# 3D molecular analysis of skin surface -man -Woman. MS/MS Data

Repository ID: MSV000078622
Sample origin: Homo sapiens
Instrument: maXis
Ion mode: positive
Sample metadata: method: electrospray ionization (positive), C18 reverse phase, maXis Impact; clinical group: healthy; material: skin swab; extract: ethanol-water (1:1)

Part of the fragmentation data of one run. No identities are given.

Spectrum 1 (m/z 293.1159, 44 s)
107.086/21.55
111.996/19.83
113.104/18.54
123.043/25.00
142.140/23.28
147.113/16.39
154.848/18.54
157.085/15.95
160.131/100.00
163.065/19.83
185.237/22.42
191.944/20.70
232.169/16.39
247.110/16.81
251.103/21.55
273.214/21.55
275.176/18.10
277.132/18.54
290.984/17.25
291.076/17.25
291.123/17.67
291.259/16.39

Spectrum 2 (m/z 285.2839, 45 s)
132.008/49.05
135.113/42.46
154.051/41.50
169.035/40.58
187.165/39.62
196.049/50.00
201.061/45.29
202.143/49.05
204.077/33.01
210.126/41.50
228.848/33.01
229.116/33.96
238.228/46.22
240.148/39.62
257.255/35.84
258.255/40.58
263.055/35.84
265.252/38.67
265.978/51.90
283.158/43.41
283.266/100.00
285.285/80.18

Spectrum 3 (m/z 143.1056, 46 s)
96.036/61.77
103.023/83.84
104.009/63.23
114.056/58.84
114.985/82.37
115.056/76.46
117.056/67.63
122.876/80.86
123.072/61.77
124.035/82.37
125.059/100.00
125.098/55.86
126.969/77.93
130.996/77.93
132.035/70.61
134.076/72.07
141.057/91.16
141.089/77.93
143.107/64.70

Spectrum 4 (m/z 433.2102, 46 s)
118.059/38.35
188.070/63.13
205.097/100.00
206.105/37.60
223.101/28.56
228.972/42.85
229.014/27.08
231.182/19.54
233.956/23.30
239.929/37.60
256.241/26.32
271.164/45.12
327.061/18.04
328.069/24.06
337.999/27.08
341.017/27.08
372.112/13.54
376.864/19.54
393.242/19.54
416.162/30.83
431.121/33.84
433.215/20.30

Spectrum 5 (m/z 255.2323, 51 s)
107.082/33.89
109.097/32.23
119.091/32.23
133.087/35.55
143.069/31.40
147.075/39.67
152.074/32.23
154.984/34.72
166.084/100.00
184.982/46.29
195.117/50.39
200.164/28.10
207.114/81.01
208.132/42.97
211.977/31.40
213.917/34.72
217.894/33.06
219.215/39.67
220.242/32.23
237.229/31.40
239.144/34.72
253.124/27.27

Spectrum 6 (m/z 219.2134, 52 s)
110.981/50.54
129.113/46.14
131.001/57.13
158.149/8.79
161.031/43.95
177.007/17.58
180.049/54.93
185.091/45.04
200.102/24.17
203.030/39.55
217.106/100.00

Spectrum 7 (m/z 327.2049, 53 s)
115.954/50.00
118.083/54.35
119.039/55.42
128.041/23.91
177.054/43.48
183.109/35.86
195.128/54.35
195.170/53.27
209.026/47.83
212.235/41.31
213.033/43.48
229.092/45.65
237.074/44.56
239.024/40.21
257.249/69.58
268.265/35.86
269.244/56.54
285.279/100.00
291.892/54.35
295.887/60.89
325.127/26.10
325.192/45.65

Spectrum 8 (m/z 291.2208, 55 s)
104.121/32.06
144.100/78.22
149.131/64.11
157.075/43.58
160.060/42.31
160.133/100.00
161.132/67.97
175.066/66.65
180.998/57.71
182.084/42.31
221.046/61.52
227.055/66.65
229.113/98.73
229.144/53.86
240.041/50.00
247.110/43.58
250.299/42.31
254.946/39.75
274.221/92.29
276.136/55.13
277.126/70.51
289.123/37.18

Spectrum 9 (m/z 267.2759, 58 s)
118.070/49.15
119.087/27.59
131.006/28.44
134.012/33.62
144.080/49.15
156.099/25.85
166.085/46.56
175.037/30.18
177.003/61.23
188.095/31.88
205.103/100.00
207.062/40.53
207.145/44.82
209.075/35.35
211.201/37.06
221.040/38.79
222.970/34.47
223.131/29.32
229.119/25.85
234.202/35.35
248.969/31.88
265.151/34.47

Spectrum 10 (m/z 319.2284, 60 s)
116.072/56.45
135.071/75.83
142.045/85.50
160.125/56.45
175.037/69.34
186.021/64.50
199.003/61.28
200.038/100.00
201.117/51.61
224.101/62.89
228.969/64.50
229.988/87.11
230.112/67.72
273.039/54.83
282.248/72.56
297.062/70.95
298.133/54.83
300.261/87.11
303.113/37.08
313.149/53.22
317.174/59.67
319.229/48.39

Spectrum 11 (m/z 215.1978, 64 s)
113.965/31.91
124.972/100.00
125.101/95.75
172.976/82.96
175.079/51.07
175.116/89.36
193.004/70.21
197.115/12.77
199.135/85.11
213.085/61.72
213.108/34.03

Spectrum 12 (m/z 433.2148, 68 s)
132.081/42.70
146.053/53.12
163.070/43.75
170.059/42.70
188.069/78.12
205.098/100.00
206.104/52.10
227.078/37.50
229.162/33.33
243.038/37.50
310.205/41.67
319.030/34.38
324.231/47.92
337.001/33.33
341.017/42.70
357.083/38.55
359.279/33.33
375.078/33.33
375.112/38.55
377.309/36.45
378.946/62.50
430.497/38.55

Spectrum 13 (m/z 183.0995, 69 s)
113.966/14.93
114.949/8.73
115.021/12.40
123.042/12.67
123.121/18.59
125.016/9.86
128.937/11.27
134.037/10.14
140.963/14.65
141.958/11.83
156.139/11.27
165.082/8.73
166.098/11.55
167.989/4.23
181.084/10.14
183.097/100.00

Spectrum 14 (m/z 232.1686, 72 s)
112.025/47.21
123.081/55.08
124.961/33.70
126.096/16.85
128.952/59.57
132.106/42.69
137.056/49.44
139.076/33.70
154.962/64.07
162.989/43.84
183.149/8.99
184.115/53.93
191.972/43.84
211.123/16.85
212.012/49.44
212.110/50.56
217.100/61.80
229.092/55.08
230.119/100.00
230.151/39.34

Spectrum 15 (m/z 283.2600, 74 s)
77.017/34.47
103.067/41.38
109.102/58.62
120.084/56.34
122.896/37.93
158.959/57.48
191.181/44.83
193.898/60.93
210.996/56.34
223.095/40.24
223.200/39.10
225.115/56.34
227.208/39.10
234.983/47.12
243.224/36.79
256.757/48.29
257.255/42.52
263.075/40.24
265.138/36.79
281.072/37.93
281.109/58.62
283.264/100.00

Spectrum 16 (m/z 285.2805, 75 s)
124.108/22.75
130.995/22.75
135.115/18.48
139.114/22.75
146.976/18.96
149.005/18.96
167.180/20.37
173.133/25.59
237.221/19.43
241.152/21.80
245.000/18.48
247.126/19.43
247.238/19.91
251.156/27.95
260.961/19.43
267.038/24.17
267.145/21.33
283.064/19.91
283.114/23.69
283.185/27.49
283.279/19.91
285.280/100.00

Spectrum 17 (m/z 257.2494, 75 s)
100.992/18.18
139.154/18.18
143.110/20.85
155.101/22.46
174.124/27.27
178.971/21.39
179.910/18.18
180.987/20.85
185.150/36.89
197.082/24.06
198.030/31.01
201.044/27.81
202.186/18.71
212.804/18.71
214.106/24.60
223.161/27.27
227.136/34.77
238.145/27.81
239.146/33.69
255.124/21.39
255.149/24.06
257.246/100.00

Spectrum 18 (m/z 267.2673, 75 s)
132.102/82.51
139.117/63.47
155.066/41.25
155.086/9.52
166.083/68.24
177.009/82.51
177.897/28.56
177.950/69.83
183.093/65.06
189.076/57.11
221.188/61.88
222.127/100.00
227.214/79.33
237.163/85.69
265.129/69.83

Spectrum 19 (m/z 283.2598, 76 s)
110.070/71.68
115.958/81.69
121.084/58.35
121.100/63.33
167.141/60.01
175.084/36.67
180.182/50.00
183.095/63.33
194.006/66.65
209.194/100.00
211.262/58.35
224.131/64.99
225.094/76.66
237.224/78.32
239.132/71.68
243.238/71.68
246.072/63.33
247.069/43.33
251.099/58.35
273.055/18.33
281.139/68.31

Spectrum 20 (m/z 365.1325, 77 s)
120.073/29.30
184.096/19.29
198.947/22.85
199.065/24.28
203.064/39.99
208.850/29.30
209.193/15.00
239.970/38.57
281.125/17.86
303.217/21.42
305.244/19.29
307.100/22.85
307.163/34.28
307.187/25.71
319.098/27.86
322.216/20.72
331.050/24.28
337.066/25.71
347.060/28.56
347.316/18.57
363.220/38.57
365.133/100.00

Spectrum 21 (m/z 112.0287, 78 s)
103.023/64.16
112.032/100.00

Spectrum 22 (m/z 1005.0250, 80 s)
311.114/20.45
313.163/18.79
321.926/22.66
498.574/12.71
499.539/12.15
576.112/12.71
672.807/22.09
686.135/21.00
721.315/23.21
800.959/27.08
804.952/24.87
809.668/14.37
827.124/19.89
835.024/14.92
846.549/23.75
853.855/13.81
922.008/12.15
932.067/15.47
939.622/25.42
943.987/100.00
945.006/18.79
945.984/14.37

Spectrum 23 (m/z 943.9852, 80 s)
183.098/20.40
318.160/25.00
362.920/23.68
434.500/42.11
581.192/25.00
652.916/23.02
658.895/22.36
672.962/21.06
688.372/32.89
708.925/41.46
713.383/25.66
735.517/27.64
743.977/27.64
770.621/38.16
774.045/22.36
781.204/23.68
789.604/20.40
815.829/34.20
851.745/35.52
856.718/27.64
920.787/25.00
943.981/100.00

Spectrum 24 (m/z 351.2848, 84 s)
102.090/46.66
114.088/52.25
160.130/25.56
161.139/46.66
171.115/41.11
206.081/53.32
216.167/32.23
218.175/100.00
219.041/37.77
229.222/65.58
251.112/17.77
257.945/41.11
311.170/33.33
313.136/41.11
314.860/17.77
322.974/30.00
329.260/20.00
331.840/28.88
332.181/43.33
349.195/43.33
349.259/39.99
351.284/72.22

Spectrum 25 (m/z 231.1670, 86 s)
97.067/26.03
116.067/49.12
118.085/26.64
131.001/27.22
132.101/27.22
144.961/32.54
146.978/27.81
148.098/33.72
158.962/29.00
183.110/43.19
185.140/26.64
186.176/26.64
187.978/30.76
187.999/28.39
190.063/27.22
209.193/36.69
217.105/27.81
229.031/32.54
229.092/42.02
229.108/35.50
229.153/100.00
229.218/31.37

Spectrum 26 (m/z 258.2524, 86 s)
105.032/49.37
121.065/65.82
132.098/100.00
178.918/46.83
188.065/65.82
199.116/25.32
204.149/16.46
216.208/49.37
220.215/41.77
242.982/32.91
244.116/37.96
244.141/31.64
256.266/62.01

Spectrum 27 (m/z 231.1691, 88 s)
116.044/19.89
116.065/21.06
123.079/27.49
130.967/19.89
155.178/20.47
157.085/16.96
168.966/31.01
169.012/26.90
173.081/21.64
183.109/21.06
185.169/19.30
190.966/22.22
193.010/19.89
197.121/22.80
211.135/22.80
213.190/28.08
215.165/28.08
217.140/22.22
229.002/20.47
229.157/100.00
229.217/50.88
231.170/98.83

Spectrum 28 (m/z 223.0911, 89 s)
112.027/100.00
131.001/87.47
141.957/89.58
147.041/75.00
164.188/18.75
171.068/100.00
180.102/91.63
182.987/85.42
202.973/97.89
204.018/93.73
207.145/97.89
213.079/79.16

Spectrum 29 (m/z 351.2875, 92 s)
115.077/46.53
142.119/49.51
160.130/44.56
223.095/28.71
228.202/33.67
265.142/38.62
291.141/40.60
299.241/45.56
309.147/36.65
313.305/28.71
343.170/45.56
344.654/38.62
344.739/16.83
349.058/37.62
349.177/28.71
349.266/25.73
351.289/100.00

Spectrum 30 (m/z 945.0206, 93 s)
241.109/83.03
267.955/54.70
291.083/49.05
298.130/73.57
352.132/73.57
368.661/39.62
378.148/35.84
534.925/75.46
535.493/9.43
580.698/58.49
643.906/26.41
699.830/75.46
706.733/54.70
753.060/73.57
761.621/54.70
809.181/88.65
813.325/100.00
834.507/49.05
873.778/64.16
886.837/9.43

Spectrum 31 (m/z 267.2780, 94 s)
97.967/68.60
112.038/82.89
115.006/22.87
129.093/55.73
141.121/70.02
149.007/48.59
149.126/61.43
167.103/25.72
177.002/67.14
177.059/51.44
207.105/64.31
208.997/57.14
220.009/61.43
221.028/60.02
223.045/45.74
230.130/52.88
233.037/44.30
233.223/70.02
250.252/75.72
265.071/54.32
265.096/48.59
265.140/100.00

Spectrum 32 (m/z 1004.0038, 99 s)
226.150/11.39
232.949/25.24
292.112/27.22
363.106/15.84
411.966/13.37
468.982/15.84
497.672/11.39
602.944/16.33
660.193/13.87
722.085/14.36
778.548/23.27
806.313/17.82
820.002/21.29
825.997/6.43
857.633/9.90
900.601/11.88
915.944/17.82
915.998/16.33
929.747/9.41
944.000/100.00
944.978/13.87
1001.021/18.32

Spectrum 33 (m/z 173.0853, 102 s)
107.049/41.28
110.152/9.17
111.119/30.27
115.036/67.87
128.984/43.12
132.015/60.55
133.004/23.85
137.054/38.53
155.108/100.00
156.034/41.28
157.050/37.62
158.002/33.94
158.114/32.10
171.101/36.69

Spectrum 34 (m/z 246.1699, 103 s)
118.068/47.19
130.062/39.21
139.138/27.20
149.010/12.81
157.097/33.59
165.043/45.61
184.104/27.20
185.080/39.21
185.158/20.00
188.073/27.20
201.985/28.00
202.055/52.78
212.168/32.01
219.044/35.21
229.226/21.59
243.044/36.01
244.159/40.80
244.197/43.19
246.171/100.00

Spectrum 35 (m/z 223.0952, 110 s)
96.936/8.35
124.066/11.74
128.957/8.12
134.990/10.38
139.070/14.22
139.954/9.48
144.107/9.03
151.038/9.93
152.974/16.25
158.159/8.12
161.101/9.93
165.110/9.03
171.117/9.93
177.012/8.58
177.078/9.25
179.995/14.00
200.001/9.93
204.780/13.77
207.137/9.70
221.034/9.70
221.078/10.61
223.093/100.00

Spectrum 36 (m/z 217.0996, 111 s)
110.072/37.89
113.136/38.94
144.078/46.31
163.986/50.54
171.084/36.84
171.153/25.27
172.813/26.32
177.004/100.00
181.009/34.74
183.100/78.96
193.004/38.94
215.133/50.54
215.165/41.06

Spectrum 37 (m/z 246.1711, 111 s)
113.957/21.47
143.978/27.12
153.087/27.12
167.814/2.82
184.098/19.21
184.193/6.21
185.037/20.34
186.945/16.38
192.173/5.08
193.079/18.64
200.190/14.69
201.072/27.69
217.119/32.20
220.999/12.43
230.114/18.64
231.130/18.64
244.125/29.37
246.170/100.00

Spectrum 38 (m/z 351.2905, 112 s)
124.108/54.67
137.061/46.52
138.044/62.82
142.119/56.99
162.930/48.84
164.104/45.37
175.087/46.52
198.989/60.50
218.173/100.00
228.972/52.35
249.185/50.00
259.029/47.68
262.098/46.52
279.127/46.52
282.134/61.66
305.101/77.91
313.068/50.00
325.066/46.52
332.282/52.35
343.211/48.84
349.177/59.30
349.203/72.12

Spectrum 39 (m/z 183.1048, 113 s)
90.901/36.55
110.075/56.98
113.961/41.94
117.060/44.09
117.099/16.13
123.079/21.51
124.013/65.58
133.030/40.87
137.049/45.17
137.096/47.31
141.958/84.96
142.038/13.98
142.123/48.39
145.009/47.31
155.113/45.17
165.048/40.87
165.084/100.00
167.044/35.47
181.084/37.65

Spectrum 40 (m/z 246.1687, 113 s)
99.901/58.51
130.064/62.77
134.083/44.68
151.109/43.62
153.090/100.00
154.987/45.74
173.007/42.55
187.098/44.68
188.068/60.64
188.103/46.81
210.121/51.06
211.091/53.19
211.134/41.49
226.063/44.68
229.162/48.94
230.229/65.96
231.079/74.47
231.185/44.68
232.096/62.77
234.151/45.74
244.088/52.13
244.231/47.87

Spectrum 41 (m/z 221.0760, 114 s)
111.008/87.26
115.017/60.01
121.102/67.29
125.054/63.62
130.999/56.35
141.960/52.73
177.168/81.84
182.950/61.82
185.107/76.37
187.127/100.00
197.087/70.90
201.109/87.26
206.098/14.55
209.999/87.26
219.212/56.35
221.077/67.29

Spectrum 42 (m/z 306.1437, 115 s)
131.063/37.04
137.056/93.51
146.971/39.82
149.005/38.89
161.124/35.18
184.071/32.40
186.124/40.75
188.069/49.07
195.097/38.89
200.860/30.57
202.865/40.75
209.040/34.25
211.204/47.22
251.169/31.47
254.130/50.00
263.010/36.11
267.982/43.53
268.070/50.00
277.062/33.33
295.155/52.78
304.138/51.86
306.143/100.00

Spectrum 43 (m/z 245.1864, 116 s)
79.965/29.03
96.110/45.17
129.056/48.39
130.956/50.54
131.003/49.46
132.097/97.85
134.939/44.09
183.095/43.02
184.866/24.73
185.107/29.03
201.117/43.02
204.023/38.72
229.059/53.76
243.112/12.90
243.227/49.46
245.187/100.00

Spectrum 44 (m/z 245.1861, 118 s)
105.110/51.42
107.086/65.72
112.859/47.14
116.104/50.00
117.148/79.98
131.006/44.29
131.969/82.86
145.880/41.43
173.122/55.71
187.100/55.71
199.183/37.13
201.089/57.13
201.973/82.86
208.140/62.84
211.053/42.85
225.026/57.13
229.207/54.30
237.016/39.99
240.889/17.14
243.115/60.01
243.180/89.99
245.186/100.00

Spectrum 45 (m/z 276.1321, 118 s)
111.081/48.97
118.068/44.90
130.046/93.90
131.001/45.92
156.081/44.90
175.100/55.08
188.075/41.85
188.997/45.92
202.098/100.00
205.097/54.10
213.083/58.15
222.074/44.90
223.149/45.92
226.051/52.05
233.004/45.92
233.077/50.00
238.050/60.21
251.967/61.23
252.033/52.05
257.144/86.72
274.135/54.10
276.131/85.69

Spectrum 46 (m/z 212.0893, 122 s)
133.030/32.32
143.038/33.08
154.967/31.57
155.051/29.32
155.078/34.59
156.009/9.77
166.032/38.35
166.063/22.56
167.023/33.84
172.191/29.32
186.108/52.64
195.075/43.60
195.118/24.82
195.796/20.30
196.892/4.51
212.087/100.00

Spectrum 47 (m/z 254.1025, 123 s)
96.052/46.24
125.063/56.98
136.078/100.00
152.104/52.69
153.114/48.39
181.041/46.24
182.073/52.69
185.148/46.24
192.977/48.39
209.074/61.28
211.039/47.31
211.143/44.09
212.119/45.17
214.990/44.09
227.964/46.24
232.121/46.24
238.219/50.54
239.150/43.02
246.063/45.17
252.135/46.24
252.175/50.54
254.105/94.63

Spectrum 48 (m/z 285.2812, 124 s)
109.097/23.16
116.035/33.69
129.099/26.32
137.135/23.68
150.134/27.91
171.107/26.83
207.122/24.73
223.088/38.94
239.067/52.10
243.230/25.78
244.234/29.47
247.232/22.63
257.242/26.83
258.239/23.16
265.138/21.58
268.154/26.83
270.172/22.63
283.114/24.21
283.151/100.00
283.173/22.11
283.262/27.37
285.278/68.95

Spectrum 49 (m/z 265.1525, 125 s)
103.055/29.03
120.081/82.28
129.068/35.47
135.046/36.28
135.062/36.28
161.089/37.08
166.085/100.00
172.097/25.81
183.200/4.03
191.173/37.08
193.001/39.53
193.082/35.47
199.003/42.75
205.079/31.45
219.032/31.45
219.133/24.19
258.120/28.22
262.971/42.75
263.081/9.68
263.126/29.03
265.153/80.66

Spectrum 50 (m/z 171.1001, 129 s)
88.068/11.87
111.077/12.43
112.017/22.03
122.050/15.26
125.061/37.28
130.017/25.42
130.067/23.17
153.060/33.33
157.077/18.64
157.190/22.60
169.051/6.21
171.098/100.00

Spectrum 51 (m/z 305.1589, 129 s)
94.042/12.73
113.057/11.95
122.037/14.55
137.059/81.30
138.063/23.90
156.071/12.21
157.987/14.28
167.069/12.99
167.855/11.95
212.986/12.21
222.071/12.21
259.065/21.30
260.071/15.59
266.056/12.99
268.071/30.13
273.118/18.18
287.002/12.73
288.149/12.73
294.136/19.74
299.702/12.47
303.133/20.52
305.156/100.00

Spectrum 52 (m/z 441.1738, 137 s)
156.089/26.42
173.057/23.38
176.105/14.28
185.080/17.32
197.073/20.78
235.093/14.28
239.095/16.88
243.115/16.46
244.137/20.78
250.163/19.48
280.978/16.88
288.166/18.18
289.035/15.15
335.169/12.99
372.127/15.59
388.297/16.02
390.147/19.04
400.176/17.32
419.217/21.64
421.101/11.69
426.238/16.46
441.173/100.00

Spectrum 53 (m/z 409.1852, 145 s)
110.066/19.40
136.063/22.41
191.115/18.53
193.082/39.65
210.115/18.10
227.133/20.69
262.169/22.84
272.858/18.53
278.165/23.71
299.251/19.40
301.141/23.71
333.757/31.47
348.972/19.40
362.159/18.10
363.167/19.40
381.181/20.69
395.824/19.40
400.849/23.71
402.844/18.10
406.692/18.97
407.219/18.10
409.184/100.00

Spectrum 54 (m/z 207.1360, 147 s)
90.973/64.70
101.044/52.93
107.082/55.86
110.859/55.86
113.058/70.61
120.083/61.77
123.075/73.54
129.111/91.16
140.076/60.30
145.023/64.70
149.099/100.00
155.054/89.70
157.095/77.93
158.109/48.54
162.043/57.37
187.064/67.63
189.136/77.93
205.083/67.63
207.139/100.00

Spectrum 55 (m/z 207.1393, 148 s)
103.050/58.35
122.052/38.55
125.096/47.92
129.034/48.95
149.092/88.53
161.126/41.67
165.048/38.55
166.116/41.67
169.064/47.92
169.090/66.65
171.974/38.55
172.058/48.95
177.043/32.30
179.139/35.42
185.047/35.42
188.073/66.65
189.125/47.92
194.117/51.03
199.124/42.70
200.136/55.22
205.090/100.00
205.153/34.38

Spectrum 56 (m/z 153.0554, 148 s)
80.020/18.79
93.031/35.52
110.972/15.73
111.017/30.96
111.968/22.84
113.961/22.84
119.021/29.96
120.022/6.60
125.058/31.47
125.110/22.84
126.060/82.23
128.982/18.27
139.060/20.30
151.094/20.30
153.053/100.00

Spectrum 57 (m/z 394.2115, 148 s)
119.837/68.84
134.044/59.16
149.017/55.93
156.079/47.31
162.068/56.98
201.128/75.27
205.084/51.64
209.074/100.00
213.157/60.22
226.108/62.36
227.120/47.31
232.867/49.45
247.035/58.07
269.142/50.55
293.191/48.40
295.171/49.45
311.092/54.84
334.171/61.31
383.847/60.22
390.689/49.45
391.216/75.27
391.277/51.64

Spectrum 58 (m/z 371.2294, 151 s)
133.090/58.64
135.094/43.26
142.045/50.98
159.089/50.98
174.100/45.19
177.115/45.19
219.059/47.12
221.140/59.62
230.115/47.12
235.114/58.64
237.071/50.98
303.074/61.52
321.163/64.40
326.168/62.50
327.161/49.05
327.258/47.12
338.650/46.14
342.153/44.24
354.676/45.19
369.128/44.24
369.249/47.12
371.229/100.00

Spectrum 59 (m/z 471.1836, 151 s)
121.058/25.95
137.061/27.88
178.046/26.44
209.075/25.95
210.045/23.56
210.097/20.68
211.137/25.49
229.086/19.71
234.090/21.15
265.096/19.71
283.144/31.25
301.117/21.63
326.143/22.60
416.072/21.15
425.043/26.44
456.699/29.81
461.221/22.60
463.215/23.56
468.206/26.44
468.261/24.52
469.254/19.71
471.185/100.00

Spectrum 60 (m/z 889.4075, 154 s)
209.103/66.65
232.014/44.43
265.149/45.46
267.164/51.51
319.065/54.54
414.657/45.46
444.245/53.52
467.174/100.00
485.555/55.57
486.252/63.62
659.702/52.54
664.639/50.49
681.518/61.62
712.846/55.57
724.943/67.68
735.662/52.54
767.994/61.62
783.353/48.49
832.846/49.49
877.340/51.51
886.722/61.62
886.880/56.54

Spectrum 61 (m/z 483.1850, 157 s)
103.055/9.22
110.074/8.69
118.064/10.11
148.061/10.28
163.075/9.22
165.069/10.11
184.112/8.51
224.059/10.46
233.116/8.15
249.097/9.40
255.130/9.22
272.155/8.69
317.659/10.28
331.843/12.41
354.664/10.11
381.872/9.05
389.364/10.99
420.717/9.40
473.448/10.11
477.906/10.11
480.258/13.65
483.185/100.00

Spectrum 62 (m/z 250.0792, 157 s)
110.058/33.91
120.101/36.52
122.074/40.87
126.969/32.18
133.048/39.99
149.010/33.03
160.138/32.18
185.101/55.66
189.010/30.44
191.106/50.44
192.998/33.03
193.062/33.91
203.069/36.52
213.102/33.03
216.141/46.09
217.142/46.95
220.132/36.52
232.057/46.09
242.086/52.20
248.002/33.03
248.175/31.30
250.077/100.00

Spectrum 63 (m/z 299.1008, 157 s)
84.083/18.23
96.077/28.03
112.048/19.63
115.055/25.71
141.124/20.09
157.130/20.56
193.145/23.36
197.056/21.03
203.071/44.38
203.103/20.56
207.131/21.96
242.820/25.71
243.062/20.09
245.123/35.99
257.246/60.74
264.170/24.77
265.187/21.50
271.288/20.56
281.069/22.90
287.150/26.17
297.164/72.90
299.097/100.00
